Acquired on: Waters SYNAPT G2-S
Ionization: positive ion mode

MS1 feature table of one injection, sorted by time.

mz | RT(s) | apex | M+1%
400.982 | 410 | 3.7e2 | -
164.128 | 415 | 7.0e2 | -
312.228 | 415 | 6.6e2 | -
417.031 | 415 | 5.9e2 | -
379.192 | 415 | 5.6e2 | -
102.092 | 415 | 4.9e2 | -
324.985 | 415 | 4.9e2 | -
283.047 | 415 | 4.8e2 | -
363.308 | 415 | 4.7e2 | -
223.216 | 415 | 4.6e2 | -
234.186 | 415 | 4.3e2 | -
381.111 | 415 | 3.8e2 | -
308.232 | 415 | 3.7e2 | -
476.300 | 415 | 3.6e2 | -
294.205 | 418 | 7.3e2 | -
206.129 | 418 | 7.0e2 | -
310.221 | 418 | 6.3e2 | -
289.138 | 418 | 5.9e2 | -
250.191 | 418 | 5.8e2 | -
187.144 | 418 | 5.8e2 | -
206.139 | 418 | 5.3e2 | -
261.195 | 418 | 5.1e2 | -
210.112 | 418 | 5.1e2 | -
155.118 | 418 | 4.8e2 | -
786.601 | 418 | 4.7e2 | -
239.175 | 418 | 4.6e2 | -
191.141 | 418 | 4.3e2 | -
211.143 | 418 | 4.1e2 | -
357.208 | 418 | 3.9e2 | -
388.253 | 418 | 3.9e2 | -
212.164 | 418 | 3.7e2 | -
485.298 | 418 | 3.7e2 | -
120.102 | 418 | 3.4e2 | -
218.110 | 423 | 7.4e2 | -
280.190 | 423 | 7.3e2 | -
190.143 | 423 | 6.9e2 | -
170.165 | 423 | 6.9e2 | -
409.273 | 423 | 6.1e2 | -
264.195 | 423 | 5.8e2 | -
166.159 | 423 | 5.4e2 | -
375.096 | 423 | 5.0e2 | -
309.187 | 423 | 4.7e2 | -
132.101 | 423 | 4.6e2 | -
393.207 | 423 | 3.9e2 | -
252.206 | 423 | 3.8e2 | -
227.201 | 423 | 3.8e2 | -
363.165 | 423 | 3.3e2 | -
209.011 | 423 | 3.3e2 | -
198.160 | 423 | 3.2e2 | -
221.139 | 423 | 3.1e2 | -
509.356 | 426 | 7.2e2 | -
271.151 | 426 | 6.9e2 | -
783.142 | 426 | 6.1e2 | -
764.212 | 426 | 5.8e2 | -
467.185 | 426 | 5.4e2 | -
520.329 | 426 | 4.8e2 | -
233.162 | 426 | 3.6e2 | -
179.118 | 431 | 5.9e2 | -
135.120 | 431 | 5.8e2 | -
163.076 | 431 | 4.8e2 | -
247.058 | 431 | 4.6e2 | -
541.257 | 431 | 4.4e2 | -
184.180 | 431 | 4.2e2 | -
222.147 | 431 | 3.5e2 | -
541.262 | 435 | 5.5e2 | -
262.978 | 435 | 5.4e2 | -
585.286 | 435 | 5.2e2 | -
335.166 | 435 | 5.1e2 | -
236.164 | 435 | 5.1e2 | -
468.389 | 435 | 4.2e2 | -
415.251 | 435 | 3.9e2 | -
187.127 | 435 | 2.8e2 | -
280.096 | 438 | 6.1e2 | -
349.182 | 438 | 4.8e2 | -
156.041 | 438 | 3.8e2 | -
629.313 | 438 | 3.6e2 | -
360.242 | 443 | 6.8e2 | -
209.915 | 443 | 6.1e2 | -
347.185 | 443 | 4.0e2 | -
445.289 | 443 | 3.9e2 | -
162.900 | 446 | 7.1e2 | -
486.506 | 446 | 6.6e2 | -
294.928 | 446 | 5.5e2 | -
527.245 | 446 | 5.5e2 | -
136.940 | 446 | 5.5e2 | -
180.038 | 446 | 4.4e2 | -
376.932 | 446 | 4.3e2 | -
723.517 | 446 | 3.8e2 | -
315.177 | 446 | 3.7e2 | -
487.500 | 446 | 3.6e2 | -
124.965 | 446 | 3.4e2 | -
278.951 | 451 | 5.8e2 | -
538.158 | 451 | 3.9e2 | -
211.913 | 455 | 6.6e2 | -
313.321 | 455 | 3.7e2 | -
139.988 | 455 | 2.7e2 | -
289.142 | 459 | 5.7e2 | -
164.006 | 459 | 5.2e2 | -
664.456 | 463 | 6.3e2 | -
564.356 | 463 | 4.0e2 | -
571.269 | 463 | 3.5e2 | -
343.994 | 463 | 2.4e2 | -
252.938 | 466 | 4.0e2 | -
271.964 | 466 | 3.8e2 | -
128.953 | 466 | 3.5e2 | -
250.940 | 466 | 3.5e2 | -
652.407 | 466 | 2.8e2 | -
417.035 | 471 | 3.3e2 | -
388.394 | 475 | 4.4e2 | -
782.718 | 475 | 3.7e2 | -
253.144 | 475 | 3.6e2 | -
236.162 | 475 | 3.4e2 | -
297.045 | 475 | 3.0e2 | -
180.978 | 479 | 4.8e2 | -
100.972 | 479 | 2.9e2 | -
116.986 | 483 | 5.6e2 | -
338.966 | 488 | 4.9e2 | -
103.007 | 488 | 4.6e2 | -
577.364 | 488 | 4.2e2 | -
401.239 | 488 | 3.5e2 | -
195.186 | 491 | 7.2e2 | -
275.111 | 491 | 6.9e2 | -
160.181 | 491 | 6.7e2 | -
376.353 | 491 | 2.6e2 | -
158.013 | 495 | 6.8e2 | -
214.954 | 495 | 6.3e2 | -
188.175 | 495 | 4.0e2 | -
136.940 | 495 | 4.0e2 | -
241.989 | 499 | 5.2e2 | -
621.392 | 499 | 4.8e2 | -
533.344 | 499 | 4.7e2 | -
234.184 | 499 | 3.7e2 | -
409.272 | 503 | 6.5e2 | -
459.281 | 503 | 5.2e2 | -
381.111 | 503 | 4.9e2 | -
250.191 | 503 | 4.9e2 | -
310.220 | 503 | 4.8e2 | -
335.125 | 508 | 7.4e2 | -
458.221 | 508 | 6.3e2 | -
215.127 | 508 | 5.0e2 | -
786.597 | 508 | 4.9e2 | -
257.187 | 508 | 4.5e2 | -
239.176 | 508 | 4.2e2 | -
397.225 | 508 | 4.2e2 | -
504.106 | 508 | 4.1e2 | -
281.184 | 508 | 3.1e2 | -
283.049 | 511 | 6.9e2 | -
838.227 | 511 | 6.5e2 | -
290.175 | 511 | 5.9e2 | -
307.200 | 511 | 5.7e2 | -
415.252 | 511 | 5.5e2 | -
485.300 | 511 | 5.5e2 | -
291.994 | 511 | 5.3e2 | -
167.154 | 511 | 5.2e2 | -
209.129 | 511 | 5.1e2 | -
274.170 | 511 | 4.9e2 | -
337.103 | 511 | 4.9e2 | -
764.208 | 511 | 4.8e2 | -
261.111 | 511 | 4.5e2 | -
207.148 | 511 | 4.4e2 | -
315.179 | 511 | 4.1e2 | -
701.399 | 511 | 3.5e2 | -
210.111 | 516 | 6.6e2 | -
191.136 | 516 | 6.5e2 | -
193.127 | 516 | 5.8e2 | -
400.983 | 516 | 5.5e2 | -
305.190 | 516 | 5.3e2 | -
312.226 | 516 | 4.8e2 | -
154.123 | 516 | 4.7e2 | -
316.186 | 516 | 4.1e2 | -
227.139 | 516 | 4.0e2 | -
353.241 | 516 | 3.8e2 | -
509.358 | 516 | 3.6e2 | -
191.055 | 520 | 6.9e2 | -
252.123 | 520 | 6.1e2 | -
308.232 | 520 | 5.9e2 | -
357.202 | 520 | 5.7e2 | -
251.150 | 520 | 5.4e2 | -
478.285 | 520 | 4.6e2 | -
789.625 | 520 | 4.5e2 | -
335.165 | 520 | 4.5e2 | -
551.628 | 520 | 4.3e2 | -
496.417 | 520 | 3.9e2 | -
297.242 | 520 | 3.4e2 | -
430.241 | 523 | 6.3e2 | -
487.502 | 523 | 5.1e2 | -
817.661 | 523 | 5.1e2 | -
109.101 | 523 | 4.8e2 | -
328.209 | 523 | 4.7e2 | -
277.191 | 523 | 3.9e2 | -
258.133 | 523 | 3.8e2 | -
149.045 | 523 | 3.7e2 | -
457.238 | 523 | 3.2e2 | -
163.075 | 528 | 7.4e2 | -
297.045 | 528 | 7.1e2 | -
275.105 | 528 | 5.7e2 | -
261.195 | 528 | 4.9e2 | -
787.595 | 528 | 4.5e2 | -
540.443 | 528 | 3.9e2 | -
654.354 | 531 | 6.1e2 | -
170.117 | 531 | 5.8e2 | -
233.164 | 531 | 4.8e2 | -
348.156 | 531 | 4.6e2 | -
178.123 | 531 | 4.5e2 | -
132.079 | 531 | 4.4e2 | -
253.142 | 536 | 5.7e2 | -
706.126 | 536 | 5.5e2 | -
181.133 | 536 | 5.5e2 | -
379.192 | 536 | 5.3e2 | -
237.162 | 536 | 5.2e2 | -
124.965 | 536 | 5.1e2 | -
266.158 | 536 | 4.6e2 | -
201.160 | 536 | 4.1e2 | -
231.065 | 536 | 4.0e2 | -
180.087 | 536 | 4.0e2 | -
431.081 | 536 | 3.8e2 | -
184.180 | 536 | 3.6e2 | -
222.134 | 540 | 7.3e2 | -
441.295 | 540 | 7.1e2 | -
340.196 | 540 | 5.6e2 | -
815.641 | 540 | 5.5e2 | -
136.061 | 540 | 4.1e2 | -
211.181 | 540 | 3.8e2 | -
462.288 | 540 | 3.8e2 | -
251.046 | 544 | 7.1e2 | -
520.329 | 544 | 6.4e2 | -
209.012 | 544 | 5.1e2 | -
388.249 | 544 | 5.0e2 | -
306.308 | 544 | 4.4e2 | -
357.011 | 544 | 3.8e2 | -
348.327 | 548 | 6.2e2 | -
365.134 | 548 | 6.0e2 | -
176.107 | 548 | 5.9e2 | -
600.464 | 548 | 5.6e2 | -
305.157 | 548 | 5.1e2 | -
122.081 | 548 | 4.9e2 | -
270.180 | 548 | 4.3e2 | -
489.314 | 548 | 4.2e2 | -
407.335 | 548 | 4.1e2 | -
594.365 | 548 | 4.0e2 | -
153.091 | 548 | 3.5e2 | -
161.095 | 548 | 3.3e2 | -
381.248 | 551 | 6.2e2 | -
324.196 | 551 | 5.7e2 | -
152.070 | 551 | 5.7e2 | -
328.205 | 551 | 4.7e2 | -
227.200 | 551 | 3.9e2 | -
131.085 | 551 | 3.8e2 | -
248.162 | 556 | 6.6e2 | -
309.179 | 556 | 6.1e2 | -
180.103 | 556 | 6.0e2 | -
215.126 | 556 | 4.4e2 | -
493.383 | 556 | 4.2e2 | -
181.159 | 560 | 6.5e2 | -
751.514 | 560 | 5.8e2 | -
135.044 | 560 | 5.5e2 | -
380.292 | 560 | 5.4e2 | -
307.199 | 560 | 5.2e2 | -
221.138 | 560 | 4.6e2 | -
550.623 | 560 | 4.5e2 | -
193.132 | 560 | 4.0e2 | -
224.060 | 560 | 3.5e2 | -
505.103 | 560 | 3.1e2 | -
208.133 | 565 | 7.0e2 | -
343.991 | 565 | 7.0e2 | -
238.180 | 565 | 6.7e2 | -
297.179 | 565 | 5.4e2 | -
613.170 | 565 | 4.4e2 | -
266.175 | 565 | 3.9e2 | -
211.913 | 565 | 3.8e2 | -
281.172 | 565 | 3.6e2 | -
313.182 | 565 | 3.6e2 | -
341.204 | 565 | 3.5e2 | -
371.063 | 568 | 7.0e2 | -
799.229 | 568 | 5.9e2 | -
224.165 | 568 | 5.9e2 | -
564.355 | 568 | 5.3e2 | -
192.102 | 568 | 3.5e2 | -
538.159 | 573 | 5.3e2 | -
723.512 | 573 | 4.9e2 | -
151.862 | 573 | 4.1e2 | -
109.102 | 573 | 3.2e2 | -
432.278 | 576 | 6.0e2 | -
614.180 | 576 | 5.6e2 | -
417.030 | 576 | 5.4e2 | -
151.097 | 576 | 5.3e2 | -
261.195 | 576 | 5.2e2 | -
268.979 | 576 | 4.7e2 | -
245.062 | 576 | 4.5e2 | -
232.810 | 576 | 4.5e2 | -
227.146 | 576 | 4.1e2 | -
476.310 | 576 | 4.0e2 | -
427.386 | 576 | 4.0e2 | -
282.206 | 576 | 3.7e2 | -
174.090 | 576 | 3.7e2 | -
652.408 | 580 | 6.1e2 | -
584.470 | 580 | 5.3e2 | -
196.130 | 580 | 4.3e2 | -
341.352 | 580 | 3.2e2 | -
750.519 | 585 | 7.3e2 | -
764.208 | 585 | 6.4e2 | -
132.077 | 585 | 6.1e2 | -
693.175 | 585 | 6.1e2 | -
429.230 | 585 | 5.6e2 | -
337.104 | 585 | 4.0e2 | -
262.181 | 585 | 3.9e2 | -
254.139 | 588 | 7.4e2 | -
176.136 | 588 | 5.8e2 | -
187.126 | 588 | 5.3e2 | -
496.417 | 588 | 4.5e2 | -
253.192 | 588 | 4.2e2 | -
451.362 | 588 | 3.3e2 | -
415.251 | 593 | 5.5e2 | -
207.148 | 593 | 5.2e2 | -
275.104 | 593 | 4.7e2 | -
327.076 | 593 | 4.2e2 | -
182.081 | 593 | 4.0e2 | -
286.311 | 593 | 3.9e2 | -
358.066 | 593 | 3.9e2 | -
279.207 | 593 | 3.7e2 | -
253.119 | 593 | 3.2e2 | -
291.992 | 593 | 2.5e2 | -
445.262 | 596 | 6.4e2 | -
478.299 | 596 | 5.3e2 | -
170.094 | 596 | 4.4e2 | -
462.285 | 596 | 3.5e2 | -
259.282 | 601 | 6.0e2 | -
280.174 | 601 | 5.7e2 | -
101.060 | 601 | 4.0e2 | -
137.096 | 601 | 3.8e2 | -
306.170 | 601 | 3.7e2 | -
225.132 | 601 | 3.4e2 | -
159.114 | 605 | 6.4e2 | -
764.213 | 605 | 5.1e2 | -
171.113 | 605 | 4.2e2 | -
201.124 | 605 | 3.7e2 | -
185.130 | 605 | 3.6e2 | -
299.022 | 608 | 5.8e2 | -
176.128 | 608 | 5.5e2 | -
252.122 | 608 | 5.0e2 | -
430.086 | 608 | 4.4e2 | -
296.292 | 608 | 3.3e2 | -
476.306 | 613 | 6.0e2 | -
414.167 | 613 | 5.1e2 | -
250.179 | 613 | 5.0e2 | -
241.120 | 613 | 3.0e2 | -
209.165 | 617 | 7.3e2 | -
340.192 | 617 | 7.0e2 | -
275.108 | 617 | 4.4e2 | -
189.124 | 617 | 3.8e2 | -
184.180 | 617 | 3.7e2 | -
343.014 | 621 | 7.0e2 | -
538.161 | 621 | 6.9e2 | -
506.278 | 621 | 6.6e2 | -
614.176 | 621 | 4.9e2 | -
198.184 | 621 | 3.5e2 | -
298.218 | 621 | 3.4e2 | -
424.364 | 621 | 2.9e2 | -
129.103 | 625 | 5.5e2 | -
234.185 | 625 | 4.9e2 | -
388.391 | 625 | 4.6e2 | -
292.190 | 625 | 4.3e2 | -
225.196 | 630 | 6.0e2 | -
181.134 | 630 | 5.8e2 | -
252.198 | 630 | 5.7e2 | -
178.123 | 630 | 5.0e2 | -
237.153 | 630 | 4.5e2 | -
222.148 | 630 | 3.4e2 | -
164.128 | 630 | 3.3e2 | -
689.186 | 633 | 7.2e2 | -
231.066 | 633 | 6.5e2 | -
251.044 | 633 | 6.5e2 | -
268.977 | 633 | 6.1e2 | -
122.081 | 633 | 6.1e2 | -
179.035 | 633 | 5.7e2 | -
237.232 | 633 | 5.2e2 | -
281.172 | 633 | 4.7e2 | -
485.300 | 633 | 4.1e2 | -
149.045 | 633 | 3.3e2 | -
838.223 | 637 | 6.2e2 | -
125.107 | 637 | 5.6e2 | -
384.221 | 637 | 4.6e2 | -
402.070 | 637 | 4.6e2 | -
252.143 | 637 | 4.5e2 | -
817.671 | 637 | 4.3e2 | -
298.221 | 637 | 4.0e2 | -
432.278 | 637 | 3.7e2 | -
216.172 | 637 | 3.2e2 | -
383.060 | 641 | 7.4e2 | -
331.207 | 641 | 7.3e2 | -
327.078 | 641 | 5.8e2 | -
265.035 | 641 | 4.7e2 | -
203.139 | 641 | 4.0e2 | -
446.131 | 641 | 4.0e2 | -
504.104 | 641 | 4.0e2 | -
109.102 | 641 | 3.7e2 | -
143.013 | 645 | 7.4e2 | -
346.313 | 645 | 6.8e2 | -
417.032 | 645 | 5.9e2 | -
258.110 | 645 | 5.8e2 | -
